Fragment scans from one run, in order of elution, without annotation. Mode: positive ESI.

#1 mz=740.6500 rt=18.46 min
     peak_mz         Int.
=========================
    183.9612          100
    184.9742           24
    185.9576            8
    710.6827            8
    721.6111            2
    722.5518           13

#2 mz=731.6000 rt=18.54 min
     peak_mz         Int.
=========================
    183.9987          100
    185.0186           27
    185.9849           13
    713.5901           18

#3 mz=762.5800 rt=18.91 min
     peak_mz         Int.
=========================
    124.9996            4
    184.0731          100
    185.0767           46
    186.0775           46
    187.0811           10

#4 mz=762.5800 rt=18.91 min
     peak_mz         Int.
=========================
    183.9670          100
    185.0123           53
    185.9707           59
    187.0293           16

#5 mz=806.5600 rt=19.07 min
     peak_mz         Int.
=========================
    146.9818           51
    184.0733           17
    465.2376            3
    601.5195           28
    623.5012          100
    747.4934           62
    806.5668           39

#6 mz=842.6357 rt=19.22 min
     peak_mz         Int.
=========================
    109.1475            2
    115.0388            3
    128.1685            2
    146.9816           40
    184.0730           45
    460.3159            3
    487.1512            3
    502.3319            4
    538.4099            3
    637.5220           24
    659.5002          100
    698.1284            3
    783.4871           18
    785.5206            3

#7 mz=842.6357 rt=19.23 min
     peak_mz         Int.
=========================
    659.4613           18
    782.4723            5
    783.3923          100
    784.4747           23
    824.4258            2

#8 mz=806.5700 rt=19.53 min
     peak_mz         Int.
=========================
    146.9817           45
    184.0732            9
    491.2542            3
    601.5192           25
    623.5009          100
    747.4930           62
    806.5663           38

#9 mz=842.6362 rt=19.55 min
     peak_mz         Int.
=========================
    183.9696           13
    184.7846            3
    550.3338            3
    659.6102            2
    782.5818            8
    783.4519           60
    784.5156          100

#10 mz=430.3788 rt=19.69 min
     peak_mz         Int.
=========================
    121.0502            3
    136.1786            3
    137.0551            3
    149.0637            3
    163.1009           12
    164.0891           35
    165.0677          100
    166.0649           19
    175.0949            3
    177.1244            3
    189.0409            2
    191.0880            7
    201.1163            3
    204.1574            2
    205.0735           44
    206.1682            5
    219.1738            8
    220.2022            3
    233.1695            3
    289.2703            2
    311.3484            2
    318.2359            2
    387.3953           11
    401.2940           10
    402.3350           10
    411.2740           10
    412.4355           15
    415.4618            3

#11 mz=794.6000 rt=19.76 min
     peak_mz         Int.
=========================
    183.9874          100
    184.9857           17
    186.0020            4
    507.2763            2
    526.2769            4
    527.2587            7
    528.3785            2
    611.4056           13
    613.5243            4
    735.3749           48

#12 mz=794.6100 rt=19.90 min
     peak_mz         Int.
=========================
    184.0065           61
    611.4687           29
    734.7784           10
    735.4349          100

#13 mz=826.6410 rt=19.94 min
     peak_mz         Int.
=========================
    122.0877            5
    128.0297            5
    134.0761            5
    184.0732          100
    256.0220            5
    361.3217            5
    485.6901            5
    515.7982            6
    528.5508            5
    545.0140            5
    556.4224            5
    635.8880            5
    643.5284            7
    791.6810            6
    801.8611            5
    813.6643            5

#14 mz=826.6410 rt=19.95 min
     peak_mz         Int.
=========================
    184.0275           17
    185.0486            5
    251.0172            5
    464.1786           12
    465.4148            4
    490.5007           21
    520.2556            8
    570.3956            7
    589.4625            8
    603.5403            7
    627.5261            7
    628.6591            5
    643.5454           12
    648.4429            4
    666.5338            5
    741.6178            5
    766.5655           22
    767.4606          100
    768.6158           44
    780.6565           12
    784.4639            9
    788.5053            5
    794.2784           17
    795.4474           11
    797.5546            7
    808.7494           30
    809.7574            6
    816.8925            9

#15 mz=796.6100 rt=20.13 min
     peak_mz         Int.
=========================
    184.0316          100
    185.0192           21
    186.0034            4
    540.2221           10
    613.5417            2
    736.5029            3
    737.4752            3
    753.4327            3

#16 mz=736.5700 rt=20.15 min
     peak_mz         Int.
=========================
    124.9998            3
    184.0733          100
    185.0769           25
    186.0777           10

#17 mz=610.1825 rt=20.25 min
     peak_mz         Int.
=========================
    147.0655            4
    149.0448           15
    167.0554            2
    221.0843           30
    225.0427            2
    239.0951           10
    266.9989            9
    281.0511           19
    285.0096           21
    299.0615           15
    326.9654            2
    344.9760            4
    355.0697          100
    400.9843           14
    415.0366           10
    418.9948            5
    489.0559            2

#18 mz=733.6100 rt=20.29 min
     peak_mz         Int.
=========================
    183.9874          100
    185.0171           29
    186.0122           10
    715.4938           19

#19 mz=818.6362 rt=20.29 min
     peak_mz         Int.
=========================
    183.9874           16
    578.3762            2
    675.7867            3
    677.5713            3
    758.5339            8
    759.5587           35
    760.5526          100

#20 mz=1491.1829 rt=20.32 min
     peak_mz         Int.
=========================
    713.6209            3
    731.5111           59
    745.5829            3
    760.5265           98
    774.5339           10
    943.5160          100

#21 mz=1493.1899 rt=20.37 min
     peak_mz         Int.
=========================
    714.6561            3
    731.5663           36
    732.6182           52
    733.5618           30
    746.6395            3
    760.5615           56
    761.5885           85
    762.6066           47
    774.6877            4
    775.6457            8
    776.5663            5
    864.6710            2
    865.7960            2
    915.7263            3
    943.6024           46
    944.6506          100
    945.6312           64
   1434.1709            3

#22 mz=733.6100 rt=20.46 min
     peak_mz         Int.
=========================
    124.9997            4
    184.0732          100
    185.0769           26
    186.0776           10

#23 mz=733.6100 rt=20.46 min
     peak_mz         Int.
=========================
    184.0160          100
    185.0176           30
    186.0518           11
    715.5264           19

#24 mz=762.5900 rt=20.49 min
     peak_mz         Int.
=========================
    184.0311          100
    185.0315           31
    186.0943           10
    378.2767            3

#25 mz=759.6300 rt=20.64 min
     peak_mz         Int.
=========================
    183.9882          100
    185.0885           29
    185.9733           14
    741.5412           19

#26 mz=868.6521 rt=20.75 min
     peak_mz         Int.
=========================
    502.2762            8
    506.4173            3
    584.4005            2
    808.6103           25
    809.4872           22
    810.6018          100
    832.6901            2

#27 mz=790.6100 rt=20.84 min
     peak_mz         Int.
=========================
    124.9998            4
    184.0732          100
    185.0768           40
    186.0776           40
    187.0811            8

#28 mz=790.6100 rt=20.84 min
     peak_mz         Int.
=========================
    184.0405          100
    185.0663           39
    186.0379           32
    187.0830            5
    526.4080            3

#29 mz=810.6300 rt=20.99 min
     peak_mz         Int.
=========================
    184.0060           37
    184.9845            2
    625.4715            5
    626.4998           21
    627.4606            8
    630.5933            2
    749.6240           13
    750.4672          100
    751.4385           39
    792.5661            4

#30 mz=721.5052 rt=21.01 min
     peak_mz         Int.
=========================
    184.0927          100
    280.2856           91
    281.3245           45
    383.3397            8
    385.2808            3
    436.3458           11
    503.4982           14
    596.5038           23
    597.4323           43
    603.2597            7
    604.5295            8
    636.6713            2
    644.7180           11
    647.4854           12
    649.8171            9
    653.1315            3
    661.4327            3
    663.4389           15
    702.7106            8
    703.6238           43
    719.2659            2

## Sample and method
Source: Homo sapiens
Acquired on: LTQ Velos ETD
Method: LC-MS/MS lipidomics, positive mode
Clinical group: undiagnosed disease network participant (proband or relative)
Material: blood plasma
Study: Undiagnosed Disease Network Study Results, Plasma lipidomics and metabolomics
